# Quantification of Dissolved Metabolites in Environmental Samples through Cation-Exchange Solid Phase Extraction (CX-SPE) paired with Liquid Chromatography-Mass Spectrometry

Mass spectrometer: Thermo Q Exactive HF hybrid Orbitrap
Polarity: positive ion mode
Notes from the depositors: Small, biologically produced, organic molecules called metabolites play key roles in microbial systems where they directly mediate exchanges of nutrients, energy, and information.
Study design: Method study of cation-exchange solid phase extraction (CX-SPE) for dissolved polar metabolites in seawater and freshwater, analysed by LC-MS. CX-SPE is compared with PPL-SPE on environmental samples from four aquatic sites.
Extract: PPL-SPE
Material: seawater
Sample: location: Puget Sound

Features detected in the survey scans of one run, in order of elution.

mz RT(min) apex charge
183.113 2.25 2.0e5 -
185.117 2.25 2.0e5 -
156.102 2.25 2.0e5 -
291.134 2.25 1.9e5 -
195.113 2.25 1.9e5 -
257.150 2.25 1.8e5 -
196.097 2.25 1.8e5 -
229.118 2.25 1.8e5 -
225.123 2.25 1.8e5 -
221.092 2.25 1.7e5 -
172.097 2.25 1.7e5 -
198.113 2.25 1.7e5 -
238.108 2.25 1.7e5 -
276.144 2.25 1.6e5 -
307.129 2.25 1.6e5 -
149.096 2.25 1.5e5 -
356.170 2.25 1.5e5 -
192.102 2.25 1.5e5 -
370.186 2.25 1.5e5 -
197.081 2.25 1.4e5 -
226.107 2.25 1.4e5 -
372.166 2.25 1.4e5 -
235.108 2.25 1.4e5 -
248.149 2.25 1.4e5 -
208.097 2.25 1.4e5 -
243.134 2.25 1.4e5 -
140.071 2.25 1.4e5 -
182.081 2.25 1.4e5 -
213.112 2.25 1.4e5 -
398.180 2.25 1.4e5 -
252.123 2.25 1.4e5 -
265.155 2.25 1.3e5 -
164.071 2.25 1.3e5 -
194.081 2.25 1.3e5 -
312.144 2.25 1.3e5 -
120.081 2.25 1.3e5 -
224.128 2.25 1.3e5 -
165.102 2.25 1.3e5 -
236.128 2.25 1.3e5 -
193.097 2.25 1.3e5 -
